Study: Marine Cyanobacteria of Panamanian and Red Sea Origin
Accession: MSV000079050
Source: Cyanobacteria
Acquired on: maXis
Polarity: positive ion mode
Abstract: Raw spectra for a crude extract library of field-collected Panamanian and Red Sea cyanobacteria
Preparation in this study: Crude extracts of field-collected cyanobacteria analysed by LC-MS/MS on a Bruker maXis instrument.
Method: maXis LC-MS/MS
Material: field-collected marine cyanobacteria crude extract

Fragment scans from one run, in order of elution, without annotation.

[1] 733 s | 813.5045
# Peak m/z	Rel. Int.
813.4924	100
596.3298	14
595.3266	55
594.3185	35
577.3194	16
567.3005	13
443.3260	12
433.3546	14
419.3367	22
407.3328	20

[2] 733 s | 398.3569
# Peak m/z	Rel. Int.
396.4099	18
396.3345	94
395.3339	100
217.1634	16
149.1317	18
145.0746	16
133.0639	22
113.1346	16
109.1001	22
97.1049	15

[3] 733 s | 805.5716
# Peak m/z	Rel. Int.
805.5649	100
777.5673	2
761.5386	2
567.2974	1
421.3432	1
409.3479	1
407.3336	1
397.3450	1
385.3472	1
371.3382	1

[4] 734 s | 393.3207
# Peak m/z	Rel. Int.
393.3172	100
391.3055	4
391.1541	3
345.3525	3
259.2152	3
149.1372	3
149.0254	10
137.1298	3
133.1018	3
109.1019	5

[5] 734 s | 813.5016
# Peak m/z	Rel. Int.
813.4969	100
596.3270	19
595.3270	44
594.3217	37
577.3206	10
551.3076	10
421.3556	13
419.3313	9
407.3359	11
405.3159	12

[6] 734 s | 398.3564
# Peak m/z	Rel. Int.
398.3543	100
396.3351	93
395.4155	18
395.3364	71
285.2300	15
249.2527	11
123.1148	12
121.1039	16
111.1225	13
109.1012	23

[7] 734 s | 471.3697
# Peak m/z	Rel. Int.
471.3657	100
469.4450	31
469.4062	13
469.3465	18
468.4451	11
455.3240	10
431.3351	39
429.3132	17
372.3341	14
371.3370	32

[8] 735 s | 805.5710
# Peak m/z	Rel. Int.
805.5647	100
803.5411	1
778.5782	1
777.5721	1
761.5395	1
433.3466	1
431.3282	1
419.3342	1
395.3323	1
371.3335	1

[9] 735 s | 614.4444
# Peak m/z	Rel. Int.
614.4410	100
612.5814	9
612.5229	18
503.3086	15
502.3120	36
397.2171	11
183.1172	9
165.8318	10
146.1169	16
137.1346	10

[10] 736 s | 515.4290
# Peak m/z	Rel. Int.
513.4065	100
497.3862	36
495.3784	32
477.3055	32
471.3679	27
419.3315	60
417.3149	57
227.1622	25
146.1178	59
122.0942	53

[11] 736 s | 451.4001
# Peak m/z	Rel. Int.
451.4050	97
449.3795	100
448.3686	86
408.3348	38
407.3330	48
269.2279	42
209.8472	35
177.0749	48
149.0217	47
95.0899	42

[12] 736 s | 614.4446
# Peak m/z	Rel. Int.
614.4388	100
612.4571	12
611.5122	15
503.3153	19
502.3113	32
390.1859	15
217.1952	9
159.1152	9
146.1169	19
133.1089	8
